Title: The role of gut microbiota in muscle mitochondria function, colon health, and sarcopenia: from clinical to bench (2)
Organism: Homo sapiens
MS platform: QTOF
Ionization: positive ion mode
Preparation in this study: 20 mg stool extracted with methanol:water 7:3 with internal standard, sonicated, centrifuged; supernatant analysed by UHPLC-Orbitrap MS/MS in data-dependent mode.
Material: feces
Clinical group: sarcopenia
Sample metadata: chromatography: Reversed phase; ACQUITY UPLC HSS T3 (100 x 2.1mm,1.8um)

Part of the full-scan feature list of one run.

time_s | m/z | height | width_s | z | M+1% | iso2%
79 | 152.057 | 2.7e3 | 4 | - | - | -
79 | 204.123 | 2.2e3 | 5 | - | - | -
80 | 185.092 | 7.3e3 | 5 | 1 | 8 | -
80 | 212.102 | 2.3e3 | 7 | - | - | -
80 | 244.202 | 2.1e3 | 5 | - | - | -
81 | 210.112 | 3.5e3 | 5 | 1 | 14 | -
86 | 137.046 | 8.6e3 | 5 | - | - | -
86 | 217.155 | 2.8e3 | 7 | 1 | 14 | -
87 | 185.129 | 5.5e3 | 4 | 1 | 10 | -
87 | 225.121 | 3.7e3 | 5 | - | - | -
88 | 203.139 | 6.2e3 | 4 | 1 | 12 | -
88 | 186.149 | 3.7e3 | 7 | 1 | 11 | -
89 | 213.134 | 5.0e3 | 8 | - | - | -
89 | 188.107 | 3.6e3 | 8 | 1 | 15 | -
89 | 121.064 | 7.1e3 | 7 | - | - | -
89 | 152.107 | 4.3e3 | 6 | 1 | 13 | -
90 | 434.189 | 4.0e4 | 5 | 1 | 13 | 5
90 | 152.057 | 3.2e3 | 5 | - | - | -
90 | 228.160 | 2.0e4 | 5 | 1 | 10 | -
92 | 124.024 | 2.7e3 | 69 | - | - | -
93 | 204.102 | 1.7e4 | 6 | 1 | 10 | -
93 | 190.945 | 2.2e3 | 4 | - | - | -
95 | 243.145 | 3.1e3 | 6 | 1 | 15 | -
96 | 223.144 | 5.8e3 | 6 | 1 | 12 | -
97 | 101.950 | 2.7e3 | 165 | - | - | -
98 | 180.102 | 3.0e3 | 7 | - | - | -
98 | 214.119 | 3.2e3 | 5 | - | - | -
99 | 174.149 | 6.5e3 | 4 | 1 | 11 | -
100 | 199.108 | 3.5e3 | 4 | - | - | -
101 | 98.976 | 5.6e4 | 106 | - | - | -
101 | 172.977 | 1.8e3 | 59 | - | - | -
102 | 72.938 | 4.2e3 | 64 | - | - | -
102 | 157.018 | 4.1e3 | 104 | - | - | -
102 | 150.055 | 3.1e3 | 4 | 1 | 8 | -
102 | 268.105 | 8.6e4 | 3 | 1 | 7 | 1
102 | 136.062 | 1.4e4 | 4 | 1 | 5 | -
102 | 203.139 | 2.8e3 | 5 | 1 | 12 | -
102 | 224.102 | 2.1e3 | 4 | - | - | -
104 | 173.961 | 1.2e4 | 60 | - | - | -
104 | 114.948 | 8.9e3 | 64 | - | - | -
104 | 211.108 | 6.8e3 | 4 | 1 | 9 | -
104 | 155.974 | 6.3e3 | 72 | - | - | -
104 | 262.111 | 4.6e3 | 3 | 1 | 13 | -
104 | 158.997 | 4.0e3 | 68 | - | - | -
104 | 214.988 | 3.1e3 | 51 | - | - | -
104 | 233.149 | 2.0e3 | 4 | 1 | 17 | -
104 | 299.160 | 1.9e3 | 5 | 1 | 20 | -
105 | 159.113 | 7.3e3 | 4 | 1 | 10 | -
105 | 203.059 | 2.2e3 | 3 | - | - | -
105 | 184.108 | 3.1e3 | 4 | - | - | -
106 | 245.150 | 1.1e4 | 6 | 1 | 12 | -
107 | 195.111 | 3.0e3 | 5 | - | - | -
107 | 131.118 | 2.3e3 | 4 | - | - | -
107 | 345.286 | 4.0e3 | 3 | 1 | 18 | -
108 | 173.166 | 4.5e5 | 5 | 1 | 7 | -
108 | 86.097 | 3.0e4 | 5 | 1 | 4 | -
108 | 156.139 | 1.5e4 | 5 | 1 | 8 | -
108 | 195.146 | 2.7e3 | 4 | - | - | -
108 | 103.123 | 2.7e3 | 5 | - | - | -
108 | 252.110 | 3.4e3 | 5 | - | - | -
109 | 120.081 | 1.1e5 | 3 | 1 | 5 | -
109 | 166.087 | 8.5e4 | 3 | 1 | 5 | 1
109 | 103.054 | 9.0e3 | 3 | 1 | 7 | -
109 | 131.049 | 3.4e3 | 4 | 1 | 10 | -
109 | 264.054 | 2.9e3 | 3 | 1 | 12 | -
109 | 208.133 | 2.6e3 | 5 | - | - | -
109 | 77.039 | 2.6e3 | 4 | - | - | -
109 | 107.049 | 2.1e3 | 4 | 1 | 14 | -
111 | 246.145 | 5.5e3 | 4 | 1 | 12 | -
111 | 197.128 | 2.8e3 | 4 | 1 | 11 | -
112 | 269.149 | 1.8e4 | 4 | 1 | 10 | -
112 | 210.113 | 7.3e3 | 8 | - | - | -
112 | 205.097 | 2.0e3 | 8 | 1 | 16 | -
113 | 205.137 | 2.5e3 | 4 | - | - | -
113 | 228.159 | 2.3e3 | 4 | - | - | -
114 | 154.050 | 9.7e3 | 4 | 1 | 6 | -
116 | 140.002 | 6.9e3 | 122 | - | - | -
116 | 158.081 | 1.9e3 | 15 | - | - | -
116 | 319.136 | 3.2e3 | 4 | 1 | 18 | -
117 | 180.102 | 1.9e3 | 3 | - | - | -
118 | 100.076 | 6.5e4 | 3 | 1 | 3 | -
118 | 122.057 | 2.1e3 | 4 | - | - | -
118 | 282.170 | 6.4e3 | 3 | 1 | 16 | -
118 | 213.123 | 3.1e3 | 3 | 1 | 12 | -
118 | 239.138 | 2.7e3 | 4 | - | - | -
119 | 217.155 | 3.1e3 | 3 | 1 | 15 | -
119 | 199.144 | 2.5e3 | 4 | - | - | -
120 | 208.133 | 1.2e4 | 4 | 1 | 11 | -
121 | 223.144 | 5.4e3 | 4 | 1 | 11 | -
121 | 210.112 | 4.1e3 | 4 | - | - | -
121 | 231.170 | 3.7e3 | 5 | 1 | 12 | -
122 | 182.079 | 8.0e3 | 3 | 1 | 7 | -
122 | 217.104 | 5.5e3 | 3 | - | - | -
122 | 160.097 | 3.4e3 | 3 | - | - | -
122 | 195.122 | 2.8e3 | 3 | - | - | -
123 | 328.132 | 4.2e3 | 5 | 1 | 14 | -
123 | 196.097 | 2.3e3 | 4 | - | - | -
124 | 220.118 | 1.5e4 | 3 | 1 | 8 | -
124 | 203.175 | 1.2e4 | 4 | 1 | 8 | -
124 | 242.100 | 7.0e3 | 3 | 1 | 9 | -
124 | 146.117 | 4.6e3 | 3 | - | - | -
124 | 237.160 | 1.9e3 | 4 | - | - | -
124 | 301.176 | 3.2e3 | 4 | 1 | 16 | -
124 | 185.164 | 2.5e3 | 4 | - | - | -
125 | 259.165 | 5.5e3 | 3 | 1 | 14 | -
125 | 283.165 | 4.9e3 | 4 | 1 | 15 | -
126 | 225.124 | 2.9e3 | 4 | - | - | -
126 | 263.139 | 1.9e3 | 5 | - | - | -
128 | 226.107 | 1.5e4 | 3 | 1 | 11 | -
128 | 371.192 | 3.6e3 | 4 | - | - | -
128 | 270.145 | 2.4e3 | 4 | 1 | 20 | -
128 | 218.081 | 2.1e3 | 4 | 1 | 17 | -
128 | 215.102 | 3.1e3 | 3 | 1 | 11 | -
128 | 197.092 | 2.0e3 | 3 | - | - | -
129 | 274.201 | 6.8e3 | 3 | 1 | 14 | -
129 | 295.165 | 6.1e3 | 4 | 1 | 17 | -
129 | 288.101 | 2.2e3 | 4 | - | - | -
129 | 289.176 | 2.6e4 | 3 | 1 | 10 | 2
130 | 260.160 | 4.8e3 | 3 | 1 | 11 | -
130 | 231.170 | 1.2e4 | 3 | 1 | 12 | -
130 | 300.155 | 2.2e3 | 3 | - | - | -
130 | 244.096 | 2.0e3 | 4 | - | - | -
131 | 174.091 | 6.4e3 | 6 | 1 | 11 | -
133 | 230.117 | 2.3e3 | 4 | 1 | 18 | -
134 | 265.155 | 4.1e4 | 3 | 1 | 10 | -
134 | 188.067 | 9.0e3 | 2 | 1 | 6 | -
134 | 371.192 | 5.3e3 | 3 | 1 | 17 | 5
134 | 245.088 | 4.3e3 | 2 | - | - | -
134 | 343.186 | 2.6e3 | 3 | 1 | 19 | -
134 | 267.070 | 2.2e3 | 2 | - | - | -
134 | 170.056 | 2.0e3 | 3 | - | - | -
135 | 236.103 | 8.4e3 | 3 | 1 | 9 | -
135 | 267.134 | 1.9e3 | 4 | - | - | -
136 | 162.055 | 2.0e3 | 3 | - | - | -
137 | 187.145 | 1.4e5 | 3 | 1 | 5 | -
137 | 209.126 | 4.9e4 | 3 | - | - | -
137 | 283.166 | 4.1e4 | 3 | 1 | 10 | -
137 | 145.134 | 2.4e4 | 3 | 1 | 6 | -
137 | 86.097 | 9.5e3 | 4 | - | - | -
137 | 128.107 | 7.0e3 | 3 | 1 | 9 | -
137 | 395.262 | 3.8e3 | 2 | 1 | 16 | -
138 | 230.175 | 3.8e3 | 3 | - | - | -
138 | 275.110 | 2.5e3 | 3 | - | - | -
139 | 237.160 | 6.5e3 | 6 | 1 | 13 | -
139 | 311.160 | 5.1e3 | 4 | 1 | 19 | -
139 | 346.165 | 4.1e3 | 4 | 1 | 22 | -
139 | 197.067 | 2.6e3 | 3 | - | - | -
139 | 233.128 | 2.1e3 | 4 | - | - | -
140 | 274.202 | 3.3e4 | 3 | 1 | 10 | 1
140 | 295.165 | 7.6e3 | 3 | 1 | 15 | -
140 | 329.182 | 6.8e3 | 3 | 1 | 13 | -
140 | 187.180 | 6.8e3 | 3 | 1 | 12 | -
140 | 211.143 | 2.0e3 | 5 | - | - | -
141 | 198.124 | 2.5e3 | 3 | - | - | -
141 | 285.156 | 2.0e3 | 5 | - | - | -
141 | 210.129 | 6.2e3 | 3 | - | - | -
141 | 192.095 | 5.4e3 | 3 | - | - | -
141 | 193.101 | 2.8e3 | 3 | 1 | 12 | -
141 | 428.184 | 2.0e3 | 6 | 1 | 24 | -
142 | 172.097 | 2.0e3 | 3 | - | - | -
142 | 205.097 | 4.6e3 | 3 | 1 | 10 | -
142 | 399.212 | 2.3e3 | 3 | 1 | 24 | -
143 | 261.130 | 1.6e4 | 2 | 1 | 8 | -
143 | 239.149 | 9.9e3 | 2 | 1 | 12 | -
143 | 188.070 | 6.6e3 | 3 | 1 | 10 | -
143 | 250.089 | 2.9e3 | 4 | 1 | 21 | 10
144 | 325.175 | 7.3e3 | 3 | 1 | 14 | -
144 | 231.170 | 2.8e3 | 3 | 1 | 11 | -
144 | 343.197 | 3.0e3 | 4 | 1 | 17 | -
144 | 231.054 | 2.0e3 | 3 | - | - | -
145 | 171.033 | 2.7e3 | 3 | - | - | -
145 | 209.128 | 4.0e3 | 4 | - | - | -
146 | 200.047 | 1.0e4 | 3 | 1 | 10 | 26
146 | 154.042 | 7.6e3 | 3 | 1 | 7 | 31
146 | 355.197 | 2.9e3 | 4 | 1 | 19 | -
146 | 297.181 | 1.1e4 | 3 | 1 | 14 | -
148 | 181.072 | 2.2e3 | 3 | - | - | -
148 | 299.171 | 6.0e3 | 3 | 1 | 12 | -
148 | 144.048 | 2.0e3 | 3 | - | - | -
149 | 103.123 | 2.0e3 | 4 | - | - | -
150 | 187.181 | 3.9e5 | 4 | 1 | 9 | -
150 | 86.097 | 2.1e4 | 4 | 1 | 4 | -
150 | 170.154 | 1.0e4 | 4 | 1 | 11 | -
150 | 209.163 | 2.3e3 | 3 | - | - | -
150 | 192.138 | 2.2e3 | 4 | - | - | -
152 | 100.076 | 3.9e3 | 3 | - | - | -
153 | 325.176 | 7.5e4 | 3 | 1 | 11 | 1
153 | 264.159 | 2.6e3 | 4 | - | - | -
153 | 316.154 | 2.1e3 | 4 | 1 | 23 | -
154 | 228.123 | 3.0e3 | 3 | 1 | 15 | -
156 | 319.136 | 3.0e3 | 3 | - | - | -
157 | 240.123 | 4.7e3 | 3 | 1 | 15 | -
157 | 158.118 | 4.5e3 | 3 | - | - | -
157 | 140.107 | 2.1e3 | 3 | - | - | -
157 | 295.165 | 8.0e4 | 3 | 1 | 10 | -
157 | 216.123 | 2.7e3 | 3 | - | - | -
158 | 271.166 | 9.0e4 | 11 | 1 | 8 | 1
159 | 321.155 | 2.4e3 | 3 | 1 | 18 | -
160 | 305.157 | 1.6e4 | 2 | 1 | 11 | -
160 | 300.201 | 7.9e3 | 3 | 1 | 12 | -
